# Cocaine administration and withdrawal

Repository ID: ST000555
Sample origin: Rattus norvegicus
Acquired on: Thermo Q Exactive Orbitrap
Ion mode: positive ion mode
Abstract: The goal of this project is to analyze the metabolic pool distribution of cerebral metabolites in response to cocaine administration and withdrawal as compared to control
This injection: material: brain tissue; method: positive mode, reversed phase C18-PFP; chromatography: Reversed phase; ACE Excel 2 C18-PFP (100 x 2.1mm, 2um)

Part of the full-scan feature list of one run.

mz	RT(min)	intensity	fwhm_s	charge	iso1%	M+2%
320.2	5.58	4.5e5	2	1	20	-
576.6	5.58	2.4e5	3	-	-	-
325.3	5.58	2.3e5	2	1	27	-
730.0	5.58	1.8e5	4	-	-	-
730.8	5.58	1.8e5	2	1	63	-
303.3	5.58	1.5e5	2	1	29	-
372.2	5.59	2.2e6	2	1	23	3
377.4	5.59	5.0e5	2	1	29	-
355.2	5.59	2.4e5	2	1	28	21
422.2	5.59	4.9e5	2	1	24	7
427.4	5.59	3.0e5	2	1	25	-
335.3	5.60	1.5e5	2	-	-	-
296.2	5.61	2.5e5	2	1	28	-
301.3	5.61	1.8e5	2	1	24	-
398.1	5.64	2.3e5	3	1	27	-
351.3	5.65	2.6e5	2	1	32	-
346.1	5.65	2.3e5	2	1	25	-
666.3	5.67	5.7e6	2	1	37	8
671.6	5.67	2.7e6	2	1	38	9
649.2	5.67	9.6e5	2	1	36	9
348.1	5.68	4.7e5	2	1	25	7
353.3	5.68	3.4e5	2	1	23	-
322.1	5.69	5.1e5	2	1	20	-
327.3	5.69	4.4e5	2	1	22	-
305.3	5.69	3.5e5	2	1	25	-
374.1	5.71	3.4e6	2	1	22	3
734.6	5.71	3.1e6	2	-	-	-
735.9	5.71	9.1e5	2	1	22	7
357.3	5.71	6.5e5	2	1	22	-
379.4	5.72	1.8e6	2	1	21	4
348.2	5.73	4.0e5	2	1	28	6
353.3	5.73	3.8e5	2	1	21	-
738.4	5.76	1.1e6	2	1	47	13
378.4	5.76	3.3e5	2	-	-	-
743.7	5.76	2.8e5	2	1	44	15
721.3	5.76	1.8e5	2	1	38	-
160.9	5.81	1.9e5	14	-	-	-
198.9	5.82	1.5e5	6	-	-	-
872.5	5.84	7.9e5	18	1	57	-
877.7	5.85	2.6e5	5	-	-	-
810.4	5.86	3.4e5	2	1	40	13
369.4	5.87	3.7e5	7	1	40	-
878.8	5.87	1.7e5	5	-	-	-
671.6	5.88	2.1e5	5	-	-	-
391.1	5.89	2.2e5	2	1	26	-
413.4	5.89	1.7e5	2	-	-	-
381.4	5.90	7.2e5	2	1	24	5
359.2	5.90	3.0e5	2	1	23	5
388.0	5.90	2.1e5	2	1	33	13
665.5	5.90	2.0e5	9	-	-	-
371.2	5.90	1.8e5	2	1	26	-
376.2	5.91	6.8e5	2	1	24	-
740.0	5.91	1.8e5	2	1	31	-
375.6	5.91	1.6e5	3	-	-	-
874.5	5.94	1.8e5	15	-	-	-
417.4	5.97	3.8e5	2	1	26	8
811.0	5.98	3.0e6	2	1	50	13
810.1	5.98	6.7e5	2	-	-	-
410.6	5.98	2.8e5	4	-	-	-
395.1	5.99	7.0e6	2	1	23	4
806.8	5.99	2.3e6	3	1	35	8
411.7	5.99	1.3e6	2	-	-	-
623.5	5.99	6.1e5	1	-	-	-
454.0	5.99	2.6e5	3	1	32	11
620.4	5.99	1.8e5	2	-	-	-
410.1	5.99	1.7e5	3	-	-	-
495.8	5.99	1.6e5	2	-	-	-
621.3	5.99	1.5e5	2	1	64	-
805.0	6.00	6.6e6	3	-	-	-
625.5	6.00	3.3e5	1	-	-	-
503.3	6.00	2.7e5	2	1	22	-
505.2	6.00	1.7e5	2	-	-	-
426.3	6.00	1.6e5	2	-	-	-
427.4	6.00	1.4e5	4	-	-	-
176.1	6.03	1.7e5	3	-	-	-
204.7	6.03	1.2e6	4	-	-	-
173.0	6.03	1.2e6	3	-	-	-
206.7	6.03	8.2e5	3	-	-	-
174.9	6.03	6.6e5	3	-	-	-
328.8	6.03	5.7e5	3	1	33	-
326.7	6.03	5.6e5	3	-	-	-
330.8	6.03	5.4e5	3	1	20	-
208.7	6.03	4.9e5	3	1	10	-
177.0	6.03	4.1e5	3	-	-	-
332.7	6.03	2.8e5	3	1	26	-
288.5	6.03	2.0e5	4	-	-	-
268.7	6.03	1.7e5	4	-	-	-
161.0	6.04	3.0e5	3	-	-	-
282.7	6.04	2.2e5	5	1	17	-
328.1	6.04	1.5e5	4	-	-	-
256.8	6.04	1.5e5	4	1	21	27
282.6	6.05	3.0e5	9	1	12	-
207.8	6.05	2.2e5	3	-	-	-
204.1	6.05	3.1e5	3	-	-	-
872.5	6.13	9.2e5	14	1	58	20
369.4	6.13	3.5e5	12	1	34	-
668.2	6.14	1.6e5	14	-	-	-
665.5	6.20	3.4e5	2	-	-	-
666.2	6.21	1.1e6	14	1	58	-
186.9	6.26	2.6e5	9	-	-	-
181.0	6.27	5.7e5	6	-	-	-
204.7	6.27	4.6e5	3	-	-	-
198.8	6.27	3.5e5	7	-	-	-
172.9	6.27	3.5e5	2	1	20	-
165.0	6.27	3.4e5	8	-	-	-
139.1	6.27	3.1e5	4	1	7	-
206.7	6.27	2.5e5	3	-	-	-
153.1	6.27	1.9e5	5	-	-	-
175.0	6.27	1.6e5	3	-	-	-
208.8	6.27	1.4e5	3	-	-	-
182.0	6.29	3.7e5	5	1	19	-
196.8	6.29	3.7e5	10	-	-	-
125.1	6.29	1.8e5	7	1	11	-
180.3	6.30	1.9e5	33	-	-	-
195.8	6.31	1.9e6	8	-	-	-
96.8	6.31	1.3e6	12	-	-	-
96.0	6.32	1.5e5	5	-	-	-
195.2	6.33	2.6e5	11	-	-	-
164.2	6.33	1.5e5	12	-	-	-
209.8	6.66	1.8e5	33	-	-	-
